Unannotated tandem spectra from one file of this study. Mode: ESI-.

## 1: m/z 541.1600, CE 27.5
   ProductMz    Abundance
=========================
     96.9602          100

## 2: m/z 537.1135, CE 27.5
   ProductMz    Abundance
=========================
     96.9600          100

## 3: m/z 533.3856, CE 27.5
   ProductMz    Abundance
=========================
     59.0139          100

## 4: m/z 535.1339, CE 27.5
   ProductMz    Abundance
=========================
     96.9601          100

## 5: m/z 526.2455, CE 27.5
   ProductMz    Abundance
=========================
     61.9883          100

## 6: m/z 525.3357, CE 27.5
   ProductMz    Abundance
=========================
     59.0139           53
     92.1009           49
    163.1129           33
    191.1435          100
    233.1543           46
    234.9848           27
    332.1470           26
    489.3240           36

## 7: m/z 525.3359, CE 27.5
   ProductMz    Abundance
=========================
     59.0139           74
     72.9219           51
     82.0537           58
     83.0503           82
     92.8670           61
    106.1260           52
    121.0663           91
    143.8984           56
    161.0964           77
    231.7620           57
    255.2334          100
    284.9978           59

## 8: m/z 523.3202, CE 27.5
   ProductMz    Abundance
=========================
     59.0139           44
     63.9155           33
     83.0503           59
     92.1007           78
    114.9999           40
    123.0817          100
    133.8255           51
    142.8529           58

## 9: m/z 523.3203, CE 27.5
   ProductMz    Abundance
=========================
     54.8299           16
     60.6240           13
     61.2304           15
     72.9874           15
     90.5856           18
    128.6432           18
    225.6239           17
    255.2328          100
    265.0066           22
    266.3647           20
    320.4773           17

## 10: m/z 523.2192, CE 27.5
   ProductMz    Abundance
=========================
     59.0139          100

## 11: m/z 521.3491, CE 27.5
   ProductMz    Abundance
=========================
     59.0138            5
    109.0662            4
    127.0764            4
    191.1445            6
    251.1656          100
    253.1449            6
    267.1605           14
    329.1405            5
    344.1642            5
    359.1868           10

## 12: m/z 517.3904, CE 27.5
   ProductMz    Abundance
=========================
     59.0139          100

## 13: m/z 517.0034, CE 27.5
   ProductMz    Abundance
=========================
     59.0138          100
    174.9926           33
    201.0255           36
    202.0275            7
    217.0032           85
    343.0367            7
    359.0150           13
    374.9931           40

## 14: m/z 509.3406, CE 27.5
   ProductMz    Abundance
=========================
     62.9215           45
     92.1007           63
    111.0820           53
    181.1235           81
    255.2331          100
    330.7730           49
    375.9382           49
    394.0968           58

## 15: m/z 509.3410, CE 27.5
   ProductMz    Abundance
=========================
     54.0565           69
     54.0632           69
    162.9796          100
    163.0836           84

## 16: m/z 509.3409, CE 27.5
   ProductMz    Abundance
=========================
    220.2684           99
    329.8408          100
    348.6989           90
    424.0241           89

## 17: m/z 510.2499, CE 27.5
   ProductMz    Abundance
=========================
     61.9883          100

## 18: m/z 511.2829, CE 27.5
   ProductMz    Abundance
=========================
     59.0138          100
     61.9883           36
     89.0248            5
    152.9958            7
    155.0394            5
    283.2546            8

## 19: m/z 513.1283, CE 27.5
   ProductMz    Abundance
=========================
     96.9602          100

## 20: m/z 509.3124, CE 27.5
   ProductMz    Abundance
=========================
     59.0138          100
     83.0503            4

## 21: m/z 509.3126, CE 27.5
   ProductMz    Abundance
=========================
     59.0139          100
     83.0503           15

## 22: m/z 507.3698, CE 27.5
   ProductMz    Abundance
=========================
     59.0139          100
     78.9592            5
    152.9958            7
    279.2333           19

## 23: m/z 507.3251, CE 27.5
   ProductMz    Abundance
=========================
     61.9883          100
     74.0643            9
     92.0190            9
    119.1444            9
    152.2016           11
    449.2242           11
    501.8751           12

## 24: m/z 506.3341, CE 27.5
   ProductMz    Abundance
=========================
     59.0138            8
     61.9883          100

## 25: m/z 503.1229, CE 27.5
   ProductMz    Abundance
=========================
     99.9258            8
    116.9286          100

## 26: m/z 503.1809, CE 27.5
   ProductMz    Abundance
=========================
     96.9601          100

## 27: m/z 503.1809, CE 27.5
   ProductMz    Abundance
=========================
     96.9601          100

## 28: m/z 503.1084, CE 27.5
   ProductMz    Abundance
=========================
     96.9601          100

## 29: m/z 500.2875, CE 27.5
   ProductMz    Abundance
=========================
     59.0140            6
     61.9884          100

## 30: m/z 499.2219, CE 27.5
   ProductMz    Abundance
=========================
     59.0139           38
     61.9885            7
     92.1013            5
     96.9601          100

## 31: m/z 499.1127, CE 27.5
   ProductMz    Abundance
=========================
     96.9601          100

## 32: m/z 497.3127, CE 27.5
   ProductMz    Abundance
=========================
     59.0139          100

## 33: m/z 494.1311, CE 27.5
   ProductMz    Abundance
=========================
     59.0139            5
     61.9883          100

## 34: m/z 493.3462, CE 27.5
   ProductMz    Abundance
=========================
     55.1993           71
     57.2023           81
     65.3061           76
     71.2963           74
    101.2365           81
    168.6384           99
    315.0056          100

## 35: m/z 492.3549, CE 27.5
   ProductMz    Abundance
=========================
     61.9884          100

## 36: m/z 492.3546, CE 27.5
   ProductMz    Abundance
=========================
     61.9883          100

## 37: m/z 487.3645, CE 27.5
   ProductMz    Abundance
=========================
     59.0139          100
    353.3068            4

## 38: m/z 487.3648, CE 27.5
   ProductMz    Abundance
=========================
     59.0139          100
    353.3058            4

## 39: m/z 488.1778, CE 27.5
   ProductMz    Abundance
=========================
     61.9883          100

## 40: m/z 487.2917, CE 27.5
   ProductMz    Abundance
=========================
     59.0139          100
     61.9884            6
    427.2004            5

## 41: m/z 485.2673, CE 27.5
   ProductMz    Abundance
=========================
     57.0345            4
     59.0139          100
     61.9884           47
     83.0506            4
    199.1341           40
    474.6632            5

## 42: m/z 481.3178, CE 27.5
   ProductMz    Abundance
=========================
     59.0139          100

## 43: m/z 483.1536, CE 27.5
   ProductMz    Abundance
=========================
     78.9590            4
     96.9601          100

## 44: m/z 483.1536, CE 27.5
   ProductMz    Abundance
=========================
     78.9590            4
     96.9601          100

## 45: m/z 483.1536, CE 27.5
   ProductMz    Abundance
=========================
     78.9590            4
     96.9601          100

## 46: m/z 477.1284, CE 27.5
   ProductMz    Abundance
=========================
     59.0139            7
     78.9590            4
     96.9601          100

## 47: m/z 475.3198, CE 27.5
   ProductMz    Abundance
=========================
     71.0501          100
    124.9684           12
    341.3076           99
    366.0881           14

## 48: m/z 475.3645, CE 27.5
   ProductMz    Abundance
=========================
     59.0139          100

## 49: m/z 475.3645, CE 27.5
   ProductMz    Abundance
=========================
     59.0139          100

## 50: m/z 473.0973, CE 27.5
   ProductMz    Abundance
=========================
     96.9601          100

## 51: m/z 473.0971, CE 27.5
   ProductMz    Abundance
=========================
     96.9601          100

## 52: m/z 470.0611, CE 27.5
   ProductMz    Abundance
=========================
     61.9883            5
     96.9601          100

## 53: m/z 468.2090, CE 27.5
   ProductMz    Abundance
=========================
     61.9884          100
     96.9601            9

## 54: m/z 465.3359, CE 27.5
   ProductMz    Abundance
=========================
     59.0139          100

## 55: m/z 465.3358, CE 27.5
   ProductMz    Abundance
=========================
     59.0139          100

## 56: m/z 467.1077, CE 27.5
   ProductMz    Abundance
=========================
     96.9601          100

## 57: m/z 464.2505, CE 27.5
   ProductMz    Abundance
=========================
     59.0139           11
     61.9884          100

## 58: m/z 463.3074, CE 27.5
   ProductMz    Abundance
=========================
     59.0138          100

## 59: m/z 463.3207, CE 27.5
   ProductMz    Abundance
=========================
     59.0139          100
    146.0366            5
    373.2711            6
    403.2864            5

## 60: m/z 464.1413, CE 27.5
   ProductMz    Abundance
=========================
     61.9883          100

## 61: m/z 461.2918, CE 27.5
   ProductMz    Abundance
=========================
     59.0140            6
    193.1236          100

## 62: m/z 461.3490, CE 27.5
   ProductMz    Abundance
=========================
     59.0138          100

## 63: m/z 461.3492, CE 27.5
   ProductMz    Abundance
=========================
     59.0139          100
    207.1030            6

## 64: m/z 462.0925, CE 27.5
   ProductMz    Abundance
=========================
     96.9601          100

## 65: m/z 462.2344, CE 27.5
   ProductMz    Abundance
=========================
     59.0138            5
     61.9883          100

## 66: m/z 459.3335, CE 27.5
   ProductMz    Abundance
=========================
     59.0139          100
    167.1077           12
    325.2753            5

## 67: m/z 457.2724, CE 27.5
   ProductMz    Abundance
=========================
     57.0345            5
     59.0138          100
     61.9884           19
     97.0658            5
    147.0459            5
    207.1760            4
    217.0037            8
    374.9927            4
    421.2611            5

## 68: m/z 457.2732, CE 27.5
   ProductMz    Abundance
=========================
     59.0139           89
     61.9883           85
     66.9510           46
     97.0661          100
    111.0819           67
    162.8388           63
    163.1127           83
    167.1074           98
    181.1229          100
    203.0896           47
    216.2411           52
    219.0999           43
    295.1537           44
    380.9196           52

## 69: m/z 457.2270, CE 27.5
   ProductMz    Abundance
=========================
     99.9258            6
    100.9335           10
    115.9208          100
    116.9286            7
    457.2285            5

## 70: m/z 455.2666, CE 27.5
   ProductMz    Abundance
=========================
     59.0139          100
     83.0504            5

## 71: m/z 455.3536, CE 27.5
   ProductMz    Abundance
=========================
     59.0140            1
    455.3538          100

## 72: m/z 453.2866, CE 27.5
   ProductMz    Abundance
=========================
     59.0139           11
    167.1078          100

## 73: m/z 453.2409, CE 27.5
   ProductMz    Abundance
=========================
     59.0138          100

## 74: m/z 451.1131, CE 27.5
   ProductMz    Abundance
=========================
     96.9602          100

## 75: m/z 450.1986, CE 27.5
   ProductMz    Abundance
=========================
     61.9883          100

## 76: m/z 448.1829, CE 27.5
   ProductMz    Abundance
=========================
     59.0139            4
     61.9883          100

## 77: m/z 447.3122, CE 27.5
   ProductMz    Abundance
=========================
     59.0139          100

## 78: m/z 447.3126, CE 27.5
   ProductMz    Abundance
=========================
    193.1235          100

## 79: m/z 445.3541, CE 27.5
   ProductMz    Abundance
=========================
     59.0139          100

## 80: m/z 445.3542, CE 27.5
   ProductMz    Abundance
=========================
     59.0139          100

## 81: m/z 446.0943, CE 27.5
   ProductMz    Abundance
=========================
     61.9883          100

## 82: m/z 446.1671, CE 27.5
   ProductMz    Abundance
=========================
     61.9883          100

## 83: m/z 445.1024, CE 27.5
   ProductMz    Abundance
=========================
     96.9600          100

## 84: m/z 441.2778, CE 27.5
   ProductMz    Abundance
=========================
     59.0138          100
     61.9884           20
    217.0039            5
    375.7131            4

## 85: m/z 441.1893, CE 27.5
   ProductMz    Abundance
=========================
     59.0138           14
     71.0135            9
     75.0386            6
     89.0243            8
     99.0090            7
    101.9862            7
    117.9488            6
    150.8313            6
    381.1750            7
    441.1884          100

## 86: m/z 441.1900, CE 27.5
   ProductMz    Abundance
=========================
     59.0139            8
     96.9600           41
    210.1367            7
    250.7381            8
    275.7572            7
    441.1896          100

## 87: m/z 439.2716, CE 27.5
   ProductMz    Abundance
=========================
    145.1058          100
    310.1607            6

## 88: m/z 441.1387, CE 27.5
   ProductMz    Abundance
=========================
     59.0138          100
     96.9600           11
    141.0170           39
    381.1041            9

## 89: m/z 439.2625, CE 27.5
   ProductMz    Abundance
=========================
     59.0139          100
     77.1057           16
    167.1084           21
    167.9307           17

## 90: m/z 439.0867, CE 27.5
   ProductMz    Abundance
=========================
     78.9590           52
     96.9600           44
     96.9695          100

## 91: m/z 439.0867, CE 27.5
   ProductMz    Abundance
=========================
     78.9590           52
     96.9600           44
     96.9695          100

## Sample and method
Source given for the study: Illicium henryi
MS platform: Q Exactive
Project: Reference metabolome of Illicium henryi, several tissues, redundant spectra removed
